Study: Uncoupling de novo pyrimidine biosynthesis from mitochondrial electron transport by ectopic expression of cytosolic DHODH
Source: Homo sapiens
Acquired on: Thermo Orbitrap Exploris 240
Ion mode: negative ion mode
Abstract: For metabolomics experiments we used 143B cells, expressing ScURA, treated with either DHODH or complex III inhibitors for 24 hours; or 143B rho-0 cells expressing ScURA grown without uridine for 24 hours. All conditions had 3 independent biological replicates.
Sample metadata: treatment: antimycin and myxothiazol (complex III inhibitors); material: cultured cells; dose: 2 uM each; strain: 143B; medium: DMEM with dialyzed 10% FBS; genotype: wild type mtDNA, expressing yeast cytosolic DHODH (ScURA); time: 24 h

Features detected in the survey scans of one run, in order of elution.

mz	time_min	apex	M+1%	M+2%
145.065	7.59	9.1e5	-	-
481.164	7.59	6.5e5	-	-
319.027	7.59	5.6e5	-	-
171.139	7.59	5.4e5	-	-
347.050	7.59	5.2e5	-	-
402.164	7.59	4.2e5	-	-
698.078	7.59	3.3e5	-	-
116.072	7.59	1.4e5	-	-
493.119	7.60	1.1e6	-	-
146.059	7.60	9.9e5	-	-
495.115	7.60	5.1e5	-	-
662.603	7.60	3.7e5	-	-
228.099	7.60	2.3e5	-	-
165.041	7.60	2.2e5	-	-
349.045	7.60	1.8e5	-	-
73.567	7.62	3.2e5	-	-
270.216	7.62	2.0e5	-	-
63.809	7.62	1.3e5	-	-
653.139	7.64	4.2e5	-	-
143.108	7.64	2.3e5	-	-
508.065	7.65	3.8e5	-	-
95.980	7.67	3.6e5	-	-
88.004	7.67	2.2e5	-	-
143.046	7.67	1.9e5	-	-
218.067	7.68	6.7e5	-	-
61.000	7.68	6.5e5	-	-
226.862	7.68	5.9e5	-	-
433.103	7.68	5.6e5	-	-
76.970	7.68	5.4e5	-	-
328.128	7.70	7.9e5	-	-
213.150	7.70	2.8e5	-	-
314.097	7.70	2.6e5	-	-
296.942	7.70	2.2e5	-	-
272.089	7.71	1.3e6	-	-
121.041	7.71	8.9e5	-	-
76.520	7.71	5.5e5	-	-
257.078	7.71	3.1e5	-	-
511.124	7.71	2.5e5	-	-
329.062	7.71	2.5e5	-	-
254.078	7.71	2.4e5	-	-
309.084	7.71	2.3e5	-	-
307.074	7.73	1.4e6	-	-
304.061	7.73	1.3e6	-	-
288.066	7.73	4.0e5	-	-
199.000	7.73	2.1e5	-	-
321.087	7.74	8.2e5	-	-
82.030	7.74	3.0e5	-	-
157.123	7.74	2.7e5	-	-
818.208	7.74	2.4e5	-	-
68.129	7.74	2.2e5	-	-
363.991	7.74	2.1e5	-	-
308.080	7.76	1.5e6	-	-
489.142	7.76	1.2e6	-	-
76.520	7.76	4.7e5	-	-
226.864	7.76	4.6e5	-	-
361.995	7.76	3.3e5	-	-
87.045	7.76	2.7e5	-	-
188.061	7.76	2.3e5	-	-
281.161	7.76	1.7e5	-	-
796.226	7.77	1.2e6	21	-
306.066	7.77	7.8e5	-	-
161.046	7.77	7.0e5	-	-
302.099	7.77	3.1e5	-	-
341.108	7.77	2.6e5	-	-
61.000	7.79	4.6e5	-	-
262.076	7.79	1.6e5	-	-
635.142	7.81	1.0e6	20	-
309.076	7.81	6.3e5	-	-
189.054	7.81	2.1e5	-	-
269.249	7.82	3.0e5	-	-
658.178	7.82	2.2e5	-	-
434.086	7.82	2.1e5	-	-
118.993	7.82	1.9e5	-	-
168.028	7.85	5.6e5	-	-
188.062	7.85	4.0e5	-	-
60.981	7.85	3.0e5	-	-
490.145	7.85	2.4e5	-	-
63.809	7.85	1.3e5	-	-
521.132	7.87	8.9e5	-	-
475.111	7.87	3.8e5	-	-
144.067	7.87	3.4e5	-	-
171.049	7.87	2.4e5	-	-
185.082	7.87	2.2e5	-	-
147.030	7.88	1.4e5	-	-
357.133	7.90	2.7e5	-	-
819.262	7.90	2.5e5	-	-
115.076	7.90	1.6e5	-	-
146.042	7.91	7.6e5	-	-
146.050	7.91	6.2e5	-	-
243.062	7.91	3.5e5	-	-
219.976	7.91	2.1e5	-	-
383.083	7.91	1.7e5	-	-
349.018	7.93	3.9e5	-	-
171.066	7.93	1.5e5	-	-
293.099	7.95	2.8e5	-	-
116.072	7.95	1.6e5	-	-
476.165	7.96	7.8e5	-	-
498.147	7.96	4.5e5	-	-
681.213	7.96	3.6e5	-	-
397.114	7.96	3.6e5	-	-
237.134	7.96	2.7e5	-	-
828.267	7.96	1.3e5	-	-
659.231	7.98	1.3e6	24	-
146.042	7.98	6.0e5	-	-
165.041	7.98	1.8e5	-	-
173.118	7.98	1.8e5	-	-
512.177	7.98	1.7e5	-	-
842.297	7.99	6.0e5	34	-
143.108	7.99	2.1e5	-	-
205.160	7.99	1.7e5	-	-
280.036	8.01	6.7e5	-	-
168.043	8.01	5.4e5	-	-
122.985	8.01	4.6e5	-	-
191.020	8.01	2.6e5	-	-
878.310	8.01	2.5e5	-	-
176.047	8.01	1.5e5	-	-
167.035	8.02	2.2e5	-	-
152.012	8.02	2.0e5	-	-
695.244	8.04	7.6e5	-	-
239.140	8.04	4.0e5	-	-
218.035	8.04	3.0e5	-	-
427.124	8.05	5.0e5	-	-
115.004	8.05	4.3e5	-	-
95.962	8.05	3.7e5	-	-
220.032	8.05	1.4e5	-	-
114.020	8.07	1.0e6	-	-
130.051	8.07	7.8e5	-	-
91.022	8.07	7.4e5	-	-
245.062	8.07	6.3e5	-	-
548.190	8.07	4.8e5	-	-
156.030	8.07	3.8e5	-	-
183.062	8.07	3.6e5	-	-
653.233	8.07	3.0e5	-	-
255.224	8.07	2.7e5	-	-
213.150	8.07	2.7e5	-	-
470.167	8.07	2.4e5	-	-
287.101	8.08	3.5e5	-	-
449.107	8.08	1.6e5	-	-
130.087	8.08	1.2e5	-	-
146.024	8.08	1.2e5	-	-
217.083	8.12	1.7e5	-	-
63.809	8.12	1.3e5	-	-
498.146	8.13	9.7e4	-	-
226.864	8.15	4.6e5	-	-
243.099	8.15	3.1e5	-	-
351.093	8.15	2.8e5	-	-
199.000	8.15	2.5e5	-	-
89.043	8.15	2.0e5	-	-
534.159	8.15	1.7e5	-	-
430.993	8.15	1.0e5	-	-
272.054	8.16	7.7e5	-	-
328.059	8.16	3.5e5	-	-
247.094	8.16	2.8e5	-	-
270.216	8.16	2.1e5	-	-
343.090	8.16	2.1e5	-	-
187.098	8.16	1.2e5	-	-
414.097	8.18	1.6e5	-	-
185.082	8.18	1.4e5	-	-
307.075	8.19	1.4e5	-	-
363.097	8.19	1.3e5	-	-
143.108	8.19	1.1e5	-	-
273.038	8.21	6.2e5	-	-
346.054	8.21	2.1e5	-	-
166.994	8.21	1.9e5	-	-
61.000	8.22	6.3e5	-	-
209.013	8.22	1.9e5	-	-
304.061	8.24	2.5e5	-	-
213.186	8.24	2.0e5	-	-
165.019	8.24	1.8e5	-	-
171.066	8.24	1.7e5	-	-
300.049	8.25	7.6e5	-	-
98.025	8.25	4.6e5	-	-
131.071	8.25	1.9e5	-	-
233.078	8.27	4.6e5	-	-
203.067	8.29	3.9e5	-	-
199.098	8.29	2.0e5	-	-
334.126	8.29	1.6e5	-	-
229.083	8.30	3.4e5	-	-
85.030	8.30	2.8e5	-	-
248.984	8.30	2.5e5	-	-
474.146	8.30	2.1e5	-	-
121.041	8.30	2.1e5	-	-
67.342	8.32	9.0e5	-	-
80.965	8.32	5.6e5	-	-
192.988	8.32	1.6e5	-	-
170.997	8.32	1.6e5	-	-
147.030	8.33	1.4e6	-	-
343.019	8.33	1.2e6	-	-
304.044	8.33	5.6e5	-	-
134.047	8.33	4.8e5	-	-
478.090	8.33	3.8e5	-	-
513.122	8.33	2.5e5	-	-
185.082	8.33	1.5e5	-	-
61.008	8.33	1.4e5	-	-
255.224	8.35	2.3e5	-	-
88.004	8.35	2.1e5	-	-
175.025	8.35	1.8e5	-	-
650.038	8.36	3.2e5	-	-
800.070	8.36	2.3e5	-	-
487.099	8.36	2.0e5	-	-
323.029	8.38	5.0e5	-	-
205.960	8.38	4.5e5	-	-
274.104	8.38	2.3e5	-	-
207.956	8.38	1.4e5	-	-
116.929	8.39	1.3e6	-	-
61.000	8.39	4.8e5	-	-
67.453	8.41	7.6e5	-	-
103.004	8.41	3.0e5	-	-
789.140	8.41	2.5e5	-	-
795.031	8.41	1.7e5	-	-
151.519	8.42	3.4e5	-	-
636.040	8.42	1.5e5	-	-
606.106	8.44	9.4e5	-	-
606.115	8.44	3.2e5	-	-
313.044	8.44	2.9e5	-	-
303.536	8.44	2.8e5	-	-
161.046	8.44	2.8e5	-	-
258.038	8.46	2.8e5	-	-
118.023	8.49	1.4e6	-	-
67.453	8.49	1.1e6	-	-
634.034	8.49	4.8e5	59	-
151.520	8.49	4.3e5	-	-
128.035	8.49	2.5e5	-	-
99.009	8.50	7.6e5	-	-
684.051	8.50	4.4e5	-	-
630.060	8.50	2.3e5	-	-
100.986	8.50	2.3e5	-	-
202.072	8.52	3.3e5	-	-
119.024	8.52	3.3e5	-	-
628.557	8.52	3.2e5	-	-
85.030	8.52	2.4e5	-	-
613.140	8.53	1.2e6	19	-
129.019	8.53	6.3e5	-	-
165.041	8.53	2.2e5	-	-
346.055	8.55	2.4e5	-	-
185.155	8.55	2.1e5	-	-
101.024	8.56	9.8e5	-	-
448.004	8.56	4.4e5	-	-
185.082	8.56	1.8e5	-	-
705.999	8.58	5.2e5	-	-
257.114	8.60	1.8e5	-	-
116.929	8.61	2.9e5	-	-
297.107	8.61	2.0e5	-	-
61.007	8.61	1.3e5	-	-
276.128	8.63	2.9e5	-	-
131.071	8.63	1.7e5	-	-
233.078	8.63	1.4e5	-	-
166.994	8.64	1.9e5	-	-
113.024	8.64	1.9e5	-	-
194.906	8.66	1.0e6	-	-
196.895	8.66	8.1e5	-	-
726.033	8.66	3.2e5	-	-
194.997	8.66	2.5e5	-	-
121.041	8.66	1.4e5	-	-
191.020	8.67	3.5e5	-	-
259.022	8.67	2.6e5	-	-
71.014	8.67	1.6e5	-	-
89.043	8.67	1.5e5	-	-
523.999	8.69	4.6e5	-	-
229.012	8.69	4.5e5	-	-
532.840	8.69	2.4e5	-	-
281.161	8.69	2.4e5	-	-
326.989	8.70	3.4e5	-	-
402.994	8.70	3.1e5	-	-
198.918	8.70	3.1e5	-	-
269.249	8.70	2.7e5	-	-
608.836	8.72	4.9e5	-	-
534.804	8.75	3.6e5	-	-
60.996	8.77	5.7e5	-	-
791.321	8.78	8.2e5	-	-
742.333	8.78	5.7e5	-	-
97.974	8.80	6.5e5	-	-
174.947	8.80	5.2e5	-	-
179.056	8.83	1.4e6	-	-
226.862	8.83	1.2e6	-	-
782.807	8.83	1.1e6	-	-
254.913	8.83	1.1e6	-	-
333.059	8.83	9.4e5	-	-
472.933	8.84	3.7e5	-	-
277.033	8.84	2.7e5	-	-
840.309	8.86	8.1e5	-	-
392.904	8.86	4.6e5	-	-
194.937	8.86	4.4e5	-	-
236.903	8.86	3.5e5	-	-
226.863	8.88	1.0e6	-	-
334.880	8.88	7.3e5	-	-
880.784	8.88	5.4e5	-	-
177.940	8.88	4.6e5	-	-
194.952	8.89	1.5e6	-	-
132.946	8.89	1.3e6	-	-
216.928	8.89	7.9e5	-	-
272.934	8.89	7.3e5	-	-
156.946	8.89	3.3e5	-	-
374.956	8.91	4.5e5	-	-
128.035	8.92	6.7e5	-	-
80.965	8.92	6.7e5	-	-
162.982	8.92	4.5e5	-	-
129.056	8.92	4.2e5	-	-
134.943	8.92	4.1e5	-	-
84.009	8.94	4.0e5	-	-
98.025	8.95	4.8e5	-	-
71.014	8.95	3.8e5	-	-
230.991	8.95	3.5e5	-	-
276.980	8.97	5.6e5	-	-
213.150	8.97	3.1e5	-	-
269.249	8.97	2.8e5	-	-
513.822	8.97	2.3e5	-	-
570.910	8.99	3.9e5	-	-
88.004	8.99	2.1e5	-	-
101.061	9.00	1.5e6	-	-
115.004	9.00	8.6e5	-	-
278.975	9.00	3.5e5	-	-
134.018	9.02	6.2e5	-	-
706.813	9.06	3.6e5	-	-
266.968	9.06	2.6e5	-	-
610.800	9.08	1.2e6	-	-
356.999	9.08	1.0e6	-	-
510.859	9.08	8.6e5	-	-
608.836	9.08	5.4e5	-	-
88.040	9.08	3.0e5	-	-
370.910	9.08	2.8e5	-	-
454.976	9.08	2.4e5	-	-
89.043	9.08	2.0e5	-	-
168.991	9.10	1.1e6	-	-
534.804	9.10	2.9e5	-	-
428.856	9.10	2.5e5	-	-
468.887	9.10	1.6e5	-	-
387.009	9.11	8.4e5	-	-
804.789	9.11	2.0e5	-	-
289.033	9.13	1.4e6	-	-
158.925	9.13	7.9e5	-	-
630.818	9.13	2.4e5	-	-
170.997	9.16	2.4e5	-	-
701.942	9.19	7.0e5	-	-
157.123	9.19	3.3e5	-	-
96.960	9.20	7.3e5	-	-
199.134	9.20	2.4e5	-	-
62.783	9.22	5.4e5	-	-
236.903	9.22	1.3e5	-	-
184.002	9.24	5.1e5	-	-
282.020	9.24	3.7e5	-	-
281.161	9.24	1.6e5	-	-
91.022	9.25	8.2e5	-	-
500.971	9.25	7.8e5	-	-
723.925	9.25	5.3e5	-	-
562.906	9.25	4.4e5	48	-
543.935	9.25	2.8e5	-	-
263.475	9.27	1.2e6	-	-
226.864	9.27	4.6e5	-	-
103.999	9.27	2.4e5	-	-
280.451	9.27	2.2e5	-	-
625.948	9.28	1.1e6	-	-
561.908	9.28	5.3e5	-	-
527.970	9.28	4.0e5	-	-
426.013	9.28	2.7e5	-	-
199.000	9.28	1.7e5	-	-
659.885	9.28	1.6e5	-	-
641.912	9.28	1.5e5	-	-
430.993	9.28	1.3e5	-	-
61.000	9.30	5.7e5	-	-
625.934	9.30	2.3e5	-	-
96.960	9.33	7.4e5	-	-
319.044	9.33	2.6e5	-	-
85.030	9.33	2.3e5	-	-
134.047	9.33	2.0e5	-	-
166.994	9.33	2.0e5	-	-
178.884	9.33	1.7e5	-	-
308.978	9.36	2.9e5	-	-
185.155	9.36	2.1e5	-	-
660.883	9.36	1.5e5	-	-
100.040	9.36	1.3e5	-	-
111.020	9.36	1.1e5	-	-
362.050	9.37	3.5e5	-	-
82.030	9.37	2.5e5	-	-
417.020	9.37	2.2e5	-	-
131.035	9.37	2.0e5	-	-
281.161	9.37	1.5e5	-	-
742.068	9.39	2.9e5	-	-
392.892	9.39	1.8e5	-	-
766.018	9.41	2.4e5	-	-
197.895	9.41	1.9e5	-	-
454.976	9.42	7.0e5	-	-
416.965	9.42	1.6e5	-	-
185.082	9.42	1.4e5	-	-
519.052	9.44	1.1e6	-	-
434.986	9.44	4.0e5	-	-
349.053	9.44	1.9e5	-	-
131.071	9.44	1.6e5	-	-
275.088	9.45	4.4e5	-	-
356.989	9.45	3.7e5	-	-
378.981	9.47	5.9e5	-	-
254.221	9.47	1.6e5	-	-
563.113	9.48	1.0e6	23	-
476.958	9.48	5.0e5	-	-
199.000	9.48	1.8e5	-	-
118.051	9.48	1.4e5	-	-
198.918	9.50	4.0e5	-	-
574.935	9.50	3.9e5	-	-
133.014	9.50	2.8e5	-	-
171.066	9.50	1.6e5	-	-
